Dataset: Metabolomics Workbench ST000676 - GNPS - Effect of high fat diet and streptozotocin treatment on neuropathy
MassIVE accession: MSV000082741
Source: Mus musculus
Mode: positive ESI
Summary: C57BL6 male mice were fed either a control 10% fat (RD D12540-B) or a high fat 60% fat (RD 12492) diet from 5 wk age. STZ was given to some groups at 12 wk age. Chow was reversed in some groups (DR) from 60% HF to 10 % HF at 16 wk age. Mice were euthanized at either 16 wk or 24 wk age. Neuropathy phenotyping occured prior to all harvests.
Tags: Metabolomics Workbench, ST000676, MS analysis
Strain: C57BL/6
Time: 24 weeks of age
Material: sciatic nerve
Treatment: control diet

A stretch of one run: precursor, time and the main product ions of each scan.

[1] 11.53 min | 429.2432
[59.0612, 1]; [59.0666, 1]; [88.1140, 3]; [89.1126, 2]; [102.1293, 4]; [165.0896, 2]; [191.1780, 1]; [211.9702, 1]; [265.0125, 2]; [310.9334, 1]; [321.2181, 1]; [324.9677, 1]; [368.8894, 1]; [368.9780, 1]; [371.1641, 2]; [371.2188, 1]; [376.9254, 1]; [382.1125, 1]; [383.3265, 23]; [411.2943, 3]; [429.2382, 100]

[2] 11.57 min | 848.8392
[549.4861, 64]; [551.5014, 17]; [575.5015, 100]; [576.5001, 4]; [577.5174, 61]; [603.5345, 8]; [663.6187, 6]; [831.7371, 3]

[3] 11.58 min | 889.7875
[59.0625, 2]; [589.5186, 3]; [589.5932, 4]; [590.5120, 3]; [590.5338, 2]; [590.5950, 9]; [591.5291, 1]; [592.5297, 1]; [603.5330, 1]; [604.5377, 4]; [616.5350, 2]; [618.5404, 1]; [618.6241, 1]; [690.6427, 3]; [703.6529, 2]; [704.6622, 7]; [788.6309, 1]; [802.5384, 2]; [829.7313, 1]; [853.5556, 1]; [872.7803, 1]; [889.7906, 100]

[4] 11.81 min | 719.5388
[184.0720, 4]; [441.2986, 5]; [463.2241, 7]; [578.5186, 28]; [604.5364, 98]; [621.4822, 13]; [702.5098, 7]; [719.5440, 100]

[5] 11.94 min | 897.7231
[184.0694, 1]; [207.9975, 2]; [598.4879, 1]; [600.5071, 1]; [690.6398, 2]; [712.6406, 1]; [810.5923, 1]; [837.6697, 1]; [837.6973, 1]; [838.6286, 1]; [880.7286, 1]; [880.7577, 1]; [897.7242, 100]

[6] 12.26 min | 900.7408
[184.0728, 12]; [601.5172, 100]; [603.5303, 51]; [715.6567, 5]; [883.7724, 16]

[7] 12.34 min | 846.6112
[184.0728, 13]; [547.4711, 26]; [549.4858, 23]; [573.4869, 25]; [575.5031, 62]; [601.5137, 7]; [661.6078, 100]; [788.6169, 17]; [829.7249, 7]; [846.6105, 47]
